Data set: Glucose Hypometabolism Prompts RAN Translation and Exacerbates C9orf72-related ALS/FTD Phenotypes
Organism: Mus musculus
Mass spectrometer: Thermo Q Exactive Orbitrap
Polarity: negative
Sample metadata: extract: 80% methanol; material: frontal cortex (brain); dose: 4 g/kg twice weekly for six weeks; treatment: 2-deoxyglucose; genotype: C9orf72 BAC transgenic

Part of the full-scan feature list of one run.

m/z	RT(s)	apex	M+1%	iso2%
344.156	590	1.6e5	-	-
290.088	590	1.3e5	-	-
119.048	590	8.7e4	-	-
436.164	590	8.0e4	-	-
378.104	590	7.9e4	-	-
300.002	590	7.7e4	-	-
96.020	590	5.6e4	-	-
230.067	590	5.5e4	-	-
158.910	590	5.2e4	-	-
83.025	590	5.2e4	-	-
372.151	590	5.0e4	-	-
164.035	590	5.0e4	-	-
188.021	590	4.9e4	-	-
112.047	590	4.4e4	-	-
159.102	590	3.1e4	-	-
353.083	590	2.9e4	-	-
165.030	590	2.7e4	-	-
92.975	590	2.5e4	-	-
298.114	591	3.7e5	14	-
225.098	591	1.5e5	-	-
212.023	591	1.2e5	-	-
122.976	591	9.3e4	-	-
245.114	591	8.4e4	-	-
229.996	591	5.1e4	-	-
262.057	591	4.1e4	-	-
232.094	591	4.1e4	-	-
188.067	591	4.0e4	-	-
327.104	591	3.9e4	-	-
184.028	591	3.8e4	-	-
162.041	591	3.4e4	-	-
161.035	591	3.4e4	-	-
299.006	591	3.1e4	-	-
242.052	591	3.1e4	-	-
215.092	591	3.0e4	-	-
124.988	591	2.9e4	-	-
227.092	591	2.5e4	-	-
238.108	591	2.5e4	-	-
226.012	592	1.9e5	-	-
293.015	592	1.2e5	20	-
242.016	592	1.1e5	-	-
253.031	592	1.1e5	-	-
294.013	592	1.0e5	-	-
283.068	592	1.0e5	-	-
151.026	592	9.4e4	-	-
132.868	592	8.9e4	-	-
83.014	592	6.6e4	-	-
215.033	592	5.5e4	-	-
118.018	592	5.2e4	-	-
134.865	592	4.5e4	-	-
281.014	592	4.4e4	-	-
191.039	592	3.5e4	-	-
139.999	592	3.2e4	-	-
163.003	592	3.2e4	-	-
334.125	592	2.7e4	-	-
180.030	592	2.4e4	-	-
206.030	593	2.5e5	-	-
328.078	593	1.4e5	-	-
148.033	593	9.5e4	-	-
88.044	593	8.4e4	-	-
323.073	593	7.0e4	-	-
200.053	593	6.3e4	-	-
170.043	593	5.1e4	-	-
305.011	593	5.0e4	-	-
119.039	593	4.5e4	-	-
155.059	593	4.3e4	-	-
315.002	593	4.2e4	-	-
330.023	593	3.5e4	-	-
424.154	593	3.2e4	-	-
98.036	593	3.1e4	-	-
182.046	593	3.0e4	-	-
280.067	593	3.0e4	-	-
103.957	593	2.2e4	-	-
73.029	594	3.3e5	-	-
193.071	594	3.1e5	10	-
85.029	594	2.2e5	-	-
271.102	594	2.0e5	-	-
328.027	594	1.5e5	-	-
346.089	594	1.0e5	-	-
347.062	594	8.1e4	-	-
259.091	594	6.8e4	-	-
166.018	594	6.7e4	-	-
369.993	594	5.7e4	-	-
305.062	594	5.1e4	-	-
295.102	594	4.8e4	-	-
86.025	594	4.3e4	-	-
179.045	594	3.5e4	-	-
159.041	594	3.4e4	-	-
138.031	594	2.4e4	-	-
307.067	596	1.5e5	-	-
252.984	596	1.1e5	-	-
270.994	596	9.3e4	-	-
325.077	596	7.6e4	-	-
307.113	596	7.5e4	-	-
335.991	596	3.2e4	-	-
369.067	597	1.6e5	-	-
187.109	597	9.9e4	-	-
321.063	597	9.5e4	-	-
175.025	597	7.3e4	-	-
144.078	597	5.8e4	-	-
223.082	597	5.0e4	-	-
128.046	597	4.5e4	-	-
315.093	597	3.5e4	-	-
189.077	597	3.5e4	-	-
168.030	597	3.3e4	-	-
365.116	597	3.3e4	-	-
100.040	597	2.4e4	-	-
326.073	598	1.2e5	-	-
279.053	598	8.6e4	-	-
315.984	598	4.1e4	-	-
212.075	598	2.6e4	-	-
127.999	598	2.4e4	-	-
174.040	599	3.1e5	7	6
386.972	599	2.6e5	16	9
334.991	599	2.6e5	-	-
239.003	599	2.1e5	-	-
316.981	599	1.7e5	-	-
309.994	599	9.3e4	32	-
310.992	599	7.4e4	-	-
238.007	599	5.7e4	-	-
271.067	599	5.0e4	-	-
394.958	599	3.7e4	-	-
335.042	599	3.5e4	-	-
119.030	599	3.4e4	-	-
313.078	599	2.8e4	-	-
194.996	599	2.2e4	-	-
135.025	600	1.1e5	-	-
154.018	600	8.5e4	-	-
333.995	600	7.3e4	-	-
169.062	600	3.5e4	-	-
387.060	600	3.3e4	-	-
202.083	600	3.0e4	-	-
292.946	600	2.9e4	-	-
258.921	600	2.9e4	-	-
207.030	600	2.5e4	-	-
359.157	600	2.5e4	-	-
122.025	602	2.1e5	-	-
127.003	602	7.4e4	-	-
313.931	602	5.4e4	-	-
132.982	602	4.2e4	-	-
166.054	602	4.2e4	-	-
223.020	602	3.8e4	-	-
119.039	602	3.7e4	-	-
138.056	602	3.5e4	-	-
236.065	602	3.2e4	-	-
233.978	602	3.0e4	-	-
276.931	602	2.6e4	-	-
116.972	602	2.5e4	-	-
415.145	602	2.2e4	-	-
232.979	603	3.5e5	-	-
192.023	603	2.4e5	-	-
99.006	603	2.1e5	-	-
173.957	603	1.2e5	-	-
174.992	603	1.2e5	-	-
232.924	603	1.0e5	-	-
364.984	603	8.5e4	-	-
174.954	603	7.7e4	-	-
281.977	603	6.9e4	-	-
300.039	603	5.5e4	-	-
442.962	603	5.4e4	-	-
179.014	603	4.0e4	-	-
218.030	603	3.8e4	-	-
440.946	603	3.6e4	-	-
167.013	603	3.2e4	-	-
288.909	603	2.3e4	-	-
208.934	604	2.6e5	-	-
383.046	604	2.4e5	13	-
437.070	604	2.4e5	13	-
194.906	604	2.4e5	-	-
108.012	604	1.8e5	-	-
401.057	604	1.3e5	-	-
419.008	604	1.2e5	-	-
381.031	604	1.1e5	-	-
210.931	604	1.1e5	-	-
182.997	604	1.1e5	-	-
154.947	604	9.8e4	-	-
191.067	604	9.7e4	-	-
390.981	604	8.3e4	-	-
365.036	604	7.6e4	-	-
496.985	604	7.1e4	-	-
272.883	604	5.9e4	-	-
243.062	604	5.7e4	-	-
376.136	604	5.6e4	-	-
116.929	604	4.7e4	-	-
160.061	604	4.4e4	-	-
118.023	604	4.2e4	-	-
382.995	604	3.9e4	-	-
435.054	604	3.8e4	-	-
195.906	604	3.8e4	-	-
238.072	604	3.5e4	-	-
209.934	604	3.2e4	-	-
161.009	605	1.9e5	-	-
100.004	605	1.1e5	-	-
147.946	605	9.8e4	-	-
72.993	605	8.5e4	-	-
320.062	605	4.3e4	-	-
212.834	605	4.0e4	-	-
214.833	605	3.8e4	-	-
226.039	605	3.2e4	-	-
257.176	605	2.3e4	-	-
88.012	605	2.2e4	-	-
